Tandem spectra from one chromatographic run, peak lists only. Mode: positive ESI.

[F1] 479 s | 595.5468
# mz I
99.0641 0.17
102.0920 0.19
180.8484 0.14
226.9576 0.19
327.2286 1.00
328.2235 0.30
444.3575 0.16
463.2150 0.25
464.1921 0.18
577.5397 0.26
578.5527 0.14
592.4981 0.14
593.3268 0.24
595.5491 0.19

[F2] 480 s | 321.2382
# mz I
91.0933 0.18
121.1030 0.27
193.1848 0.17
227.1855 0.12
246.1563 0.21
247.2438 0.17
252.7228 0.17
265.2477 0.33
278.2304 0.20
283.2559 0.18
319.1392 0.18
319.1854 0.20
319.2174 0.26
321.2384 1.00

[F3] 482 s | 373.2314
# mz I
164.8289 0.10
186.0351 0.11
242.9447 0.16
253.8413 0.14
287.8877 0.13
301.2051 0.12
310.2355 0.21
327.2258 0.16
355.3216 0.11
366.4410 0.10
370.3681 0.11
371.1883 0.11
371.2765 0.12
373.2310 1.00

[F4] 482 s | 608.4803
# mz I
126.9815 0.31
237.2456 0.27
251.2950 0.28
277.2126 0.24
277.9852 0.26
315.2258 1.00
317.2332 0.29
327.2249 0.24
328.2419 0.27
346.7562 0.24
351.2719 0.31
487.2859 0.28
606.3818 0.24
608.4860 0.77

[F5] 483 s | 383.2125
# mz I
187.8803 0.20
231.2146 0.15
293.2789 0.34
293.3062 0.14
311.2953 0.15
315.2252 0.59
316.2246 0.23
317.2120 0.14
318.3829 0.14
327.2115 0.21
346.3191 0.16
363.3445 0.24
376.3484 0.17
381.2991 1.00

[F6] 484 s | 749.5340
# mz I
133.0839 0.09
151.8974 0.09
324.1401 0.09
430.9013 0.08
608.4905 0.10
628.6415 0.09
672.5737 0.08
711.3596 0.09
726.4244 0.10
728.1152 0.10
744.4409 0.08
747.7190 0.09
747.9966 0.09
749.5367 1.00

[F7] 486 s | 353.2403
# mz I
214.1923 0.07
218.0810 0.08
241.1979 0.07
254.1328 0.07
295.2757 0.07
309.2158 0.07
314.2867 0.06
331.2986 0.10
331.3073 0.14
348.8975 0.07
351.1727 0.09
351.2344 0.09
351.2827 0.24
353.2383 1.00

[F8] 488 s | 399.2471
# mz I
242.1230 0.21
301.2048 0.16
327.2182 0.19
329.2295 0.19
333.2075 0.07
353.2346 0.19
355.3399 0.17
356.2109 0.20
357.1957 0.15
394.4726 0.09
397.2888 1.00
397.3398 0.43
399.2447 0.90

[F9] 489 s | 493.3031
# mz I
177.0070 0.87
204.1101 0.51
311.2984 0.49
315.2297 0.57
321.3549 0.40
353.2759 0.55
354.9051 0.44
381.2753 0.52
423.3249 0.40
427.8784 0.38
435.3210 0.45
437.2833 0.38
439.4127 0.43
493.3061 1.00

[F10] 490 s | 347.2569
# mz I
260.0912 0.13
347.2565 1.00

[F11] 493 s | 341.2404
# mz I
91.9522 0.22
107.9146 0.19
158.9616 0.21
199.1310 0.18
199.1731 0.10
254.0572 0.07
284.9810 0.07
297.2839 0.17
310.6812 0.14
315.1878 0.15
323.3386 0.12
338.3432 0.11
341.2431 1.00

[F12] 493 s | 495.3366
# mz I
141.0857 0.09
158.9691 0.06
226.9554 0.14
271.1719 0.06
273.1749 0.06
326.2799 0.08
331.1514 0.08
362.9282 0.06
381.3031 0.05
440.3358 0.06
453.4416 0.09
493.3146 0.09
493.4346 0.06
495.3396 1.00

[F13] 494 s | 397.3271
# mz I
226.9517 0.08
260.9295 0.07
330.2350 0.07
331.2739 0.08
338.7820 0.09
353.2421 0.07
353.2720 0.08
353.3356 0.11
355.2086 0.07
356.2485 0.08
369.3725 0.09
373.2114 0.08
376.9117 0.07
397.3287 1.00

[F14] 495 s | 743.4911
# mz I
158.9713 0.34
182.8992 0.28
231.1840 0.24
273.1415 0.26
291.1180 0.23
292.2262 0.29
333.8945 0.25
472.1636 0.30
473.9211 0.26
639.7233 0.26
653.0312 0.24
721.7596 0.30
722.9417 0.31
743.4949 1.00

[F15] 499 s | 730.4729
# mz I
226.9452 0.14
409.1503 0.12
430.9060 0.15
545.3545 0.12
592.8105 0.12
643.0661 0.14
663.3978 0.14
663.4490 0.12
727.4636 0.15
727.5131 0.30
727.6705 0.12
728.5076 0.32
728.8521 0.12
730.4727 1.00

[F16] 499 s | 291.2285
# mz I
177.1232 0.11
205.0150 0.15
226.9455 0.05
239.0603 0.15
273.2159 0.14
274.1618 0.08
276.1294 0.04
276.1526 0.15
289.1210 0.08
289.1447 0.12
289.1751 0.08
291.2319 1.00

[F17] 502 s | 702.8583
# mz I
158.9630 0.65
160.1101 0.39
226.9524 0.48
430.9118 0.45
564.4489 0.38
566.8903 1.00
665.4406 0.89
678.4034 0.35
685.7481 0.42
697.4673 0.41
699.4706 0.43
699.9767 0.71
700.7880 0.32
700.9506 0.37

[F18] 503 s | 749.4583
# mz I
226.9668 0.40
327.3011 0.45
330.2314 0.55
419.3798 0.48
449.3434 0.38
473.2888 0.37
513.3579 0.53
635.4968 0.45
716.5344 0.41
727.9864 0.43
746.4500 0.48
746.9681 0.44
747.4980 0.54
749.4656 1.00

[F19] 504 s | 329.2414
# mz I
104.0785 0.04
165.1662 0.04
223.1331 0.05
228.0896 0.06
250.2516 0.05
254.2821 0.07
267.2630 0.05
268.2786 0.04
269.2748 0.05
285.2791 0.05
286.2777 0.18
287.2846 0.05
327.1427 0.05
329.2420 1.00

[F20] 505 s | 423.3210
# mz I
145.9951 0.15
159.0918 0.18
168.1208 0.20
189.0139 0.19
205.7740 0.17
211.1823 0.22
233.0853 0.18
296.1280 0.19
297.9804 0.17
355.2500 0.17
359.2488 0.19
382.2202 0.17
383.1624 0.18
423.3215 1.00

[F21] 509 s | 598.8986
# mz I
174.0507 0.74
286.2819 0.71
311.2944 0.73
362.9131 0.58
459.1798 0.82
532.3478 0.81
574.9993 0.71
575.6819 1.00
595.0293 0.79
595.4485 0.61
595.8744 0.71
596.3895 0.63
596.6812 0.66
597.3912 0.66

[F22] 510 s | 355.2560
# mz I
113.0776 0.12
201.1496 0.14
240.9170 0.13
243.2177 0.11
277.2987 0.19
295.2740 0.12
310.1654 0.11
313.2860 0.12
314.2942 0.14
331.2956 0.12
333.3141 0.17
335.2819 0.12
353.2856 0.14
355.2596 1.00

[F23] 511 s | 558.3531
# mz I
254.2885 0.13
491.2438 0.15
524.3594 1.00
524.8572 0.41
525.7976 0.11
537.9935 0.15
554.8606 0.24
554.8958 0.12
555.3757 0.21
555.4978 0.11
555.8583 0.21
556.3430 0.12
556.3715 0.14
556.5660 0.12

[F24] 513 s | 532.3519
# mz I
255.2281 0.21
261.2184 0.30
271.1610 0.21
283.2488 0.22
285.2487 0.24
331.1971 0.22
396.2329 0.22
463.3642 0.27
522.3608 0.21
529.4279 0.27
529.5087 0.21
530.2829 0.25
530.3994 0.31
532.3527 1.00

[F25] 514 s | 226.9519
# mz I
90.9793 0.28
104.1069 0.08
143.9556 0.25
158.9642 1.00
162.8974 0.27
212.0972 0.25
225.0994 0.23
225.2189 0.28

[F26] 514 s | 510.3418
# mz I
173.1514 0.18
243.1708 0.23
251.1243 0.14
295.2448 0.19
298.0901 0.15
337.2376 0.17
349.2618 0.28
387.2872 0.17
439.3705 0.21
453.5041 0.17
467.1685 0.19
499.8603 0.24
508.6739 0.19
510.3467 1.00

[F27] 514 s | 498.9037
# mz I
158.9662 0.37
202.0876 0.22
226.9543 1.00
227.9541 0.19
240.2991 0.19
264.1187 0.19
296.8818 0.21
362.9266 0.45
430.8909 0.19
430.9219 0.25
435.1711 0.19
466.3214 0.19
497.2961 0.21
497.3687 0.26

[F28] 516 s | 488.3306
# mz I
172.1160 0.32
216.9187 0.29
296.7895 0.27
299.7076 0.45
352.9056 0.28
421.0919 0.29
423.1897 0.18
423.8696 0.23
440.1472 0.22
486.1264 0.27
486.3019 0.25
486.3634 0.41
488.3255 1.00

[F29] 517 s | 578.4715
# mz I
141.1302 0.10
185.8285 0.11
249.1851 0.12
297.3036 0.10
306.8961 0.11
322.2434 0.09
325.3054 0.15
361.3263 0.15
509.2170 0.13
575.4503 0.14
576.3843 0.11
576.4337 0.12
576.4799 0.18
578.4721 1.00

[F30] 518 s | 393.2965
# mz I
113.1284 0.07
121.0310 0.16
148.9488 0.09
149.0238 0.23
150.0243 0.12
151.1723 0.06
167.0369 0.15
168.0359 0.08
279.1556 0.14
313.1661 0.11
342.3599 0.06
391.2619 0.07
391.3289 0.07
393.2977 1.00

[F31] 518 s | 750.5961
# mz I
79.9506 0.13
158.9640 0.10
226.9550 0.13
301.1442 0.11
362.9291 0.12
393.2921 0.14
413.2668 1.00
414.2680 0.36
415.2519 0.12
707.7768 0.11
710.3950 0.11
746.5593 0.14
748.0627 0.15
748.5255 0.15

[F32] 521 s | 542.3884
# mz I
115.1164 0.26
185.1309 0.25
214.1561 1.00
233.1706 0.26
243.1742 0.58
249.2107 0.26
251.0458 0.28
283.8798 0.25
289.2423 0.58
313.2119 0.26
371.2334 0.34
409.1542 0.28
430.2781 0.27
487.3233 0.29

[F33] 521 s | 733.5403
# mz I
258.2490 0.11
430.9094 0.14
498.8960 0.15
573.8461 0.11
627.0214 0.12
634.7098 0.11
687.3968 0.12
708.8255 0.14
714.3683 0.13
714.6982 0.14
730.7689 0.12
730.9435 0.11
731.4785 0.13
733.5446 1.00

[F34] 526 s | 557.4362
# mz I
226.9521 0.07
305.0231 0.06
334.0979 0.06
353.9192 0.05
421.1976 0.07
524.3284 0.06
524.5152 0.08
532.2607 0.08
553.8793 0.40
554.3835 0.45
554.5237 0.06
554.8864 0.15
555.3947 0.06
557.4387 1.00

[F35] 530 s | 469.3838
# mz I
218.0281 0.10
236.8164 0.14
329.7000 0.11
336.9199 0.13
349.8091 0.10
353.2047 0.15
360.3286 0.09
379.8037 0.13
464.6814 0.11
466.3788 0.14
467.2911 0.18
467.3433 0.10
467.4184 0.17
469.3861 1.00

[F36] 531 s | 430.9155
# mz I
158.9688 0.08
226.9513 1.00
227.9561 0.07
228.9440 0.08
252.8242 0.11
301.3154 0.07
390.3526 0.08
428.3477 0.08
428.3766 0.08
428.7309 0.08
429.2215 0.11
429.2544 0.08
429.3246 0.08
429.3738 0.13

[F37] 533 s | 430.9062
# mz I
135.0520 0.16
158.9624 0.46
226.9526 1.00
227.9483 0.19
227.9675 0.13
228.9786 0.14
243.2454 0.15
272.7764 0.17
299.1496 0.13
320.8590 0.17
428.2900 0.14
428.3188 0.15
428.3642 0.12
429.3134 0.13

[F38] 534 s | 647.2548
# mz I
142.9384 0.16
158.9737 0.17
164.9198 1.00
232.9100 0.94
234.9108 0.17
377.1897 0.16
582.8884 0.32
599.0465 0.19
622.3641 0.16
628.1072 0.16
634.5884 0.19
643.7374 0.19
644.0695 0.16
647.2562 0.73

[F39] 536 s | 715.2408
# mz I
106.9488 0.29
137.9025 0.24
142.9380 0.24
164.9194 1.00
166.9240 0.33
232.9068 0.84
300.8941 0.67
378.9195 0.30
579.2740 0.28
582.9073 0.27
647.2489 0.65
648.2702 0.35
666.0852 0.23
691.7608 0.24

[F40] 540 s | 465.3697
# mz I
226.9576 0.15
287.0568 0.18
306.7599 0.20
350.2441 0.08
362.9281 0.14
399.2019 0.11
401.2924 0.12
403.1685 0.14
417.7324 0.11
455.2430 0.17
459.7853 0.10
462.8846 0.16
463.3558 0.11
465.3687 1.00

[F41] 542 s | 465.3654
# mz I
264.9347 0.13
274.1754 0.08
328.0795 0.05
360.2267 0.09
362.9138 0.12
381.3104 0.10
393.0313 0.07
396.3528 0.09
399.2784 0.10
420.8225 0.12
462.8087 0.11
462.9157 0.05
463.3055 0.08
465.3700 1.00

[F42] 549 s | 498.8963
# mz I
158.9610 0.20
184.8884 0.11
187.0788 0.09
224.0883 0.10
226.9187 0.10
226.9523 1.00
227.9607 0.08
294.9382 0.32
362.9286 0.19
384.9995 0.08
435.1547 0.09
455.3413 0.09
456.3187 0.09
497.3802 0.13

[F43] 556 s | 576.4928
# mz I
164.9228 0.11
195.1701 0.10
370.3551 0.10
439.2776 0.12
463.3852 0.11
507.2686 0.19
507.3941 0.11
551.7149 0.13
573.2766 0.11
573.4529 0.26
573.5288 0.09
574.4094 0.09
574.5194 0.12
576.4937 1.00

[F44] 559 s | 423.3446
# mz I
175.0791 0.17
216.9201 0.31
226.9512 0.31
244.2366 0.06
259.9017 0.16
287.1921 0.18
380.2731 0.03
420.2711 0.15
421.2183 0.11
421.3449 0.15
423.3401 1.00

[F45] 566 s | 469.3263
# mz I
197.2003 0.16
225.0399 0.03
344.0890 0.18
357.7755 0.08
399.2029 0.20
401.0501 0.17
463.3225 0.27
466.3681 0.18
466.5498 0.09
467.2971 0.26
467.3626 0.25
469.3260 1.00

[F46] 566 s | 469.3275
# mz I
98.0997 0.19
121.8489 0.05
226.9426 0.48
238.2057 0.39
265.9656 0.33
399.2859 0.22
425.3005 0.29
466.3601 0.19
466.5308 0.31
467.2502 0.19
467.3492 0.30
467.4094 0.35
469.3258 1.00

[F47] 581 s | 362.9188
# mz I
139.1109 0.12
158.1364 0.17
158.9645 0.31
196.0220 0.14
213.8133 0.21
226.9497 1.00
231.8497 0.16
259.7856 0.11
293.9837 0.12
323.1583 0.10
324.3580 0.16
360.3239 0.17
361.2009 0.12
361.3144 0.12

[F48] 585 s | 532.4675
# mz I
158.9691 0.32
202.9349 0.28
226.9480 0.89
256.9618 0.25
257.2522 0.25
264.2681 0.26
362.9218 0.29
465.1672 0.23
466.2281 0.31
529.3137 0.29
529.4399 0.29
529.5007 0.35
530.4894 0.24
532.4659 1.00

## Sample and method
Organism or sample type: Homo sapiens
Mass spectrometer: maXis
Preparation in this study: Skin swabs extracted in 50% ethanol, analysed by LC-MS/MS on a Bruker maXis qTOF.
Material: facial skin swab
Time: day 7
Project: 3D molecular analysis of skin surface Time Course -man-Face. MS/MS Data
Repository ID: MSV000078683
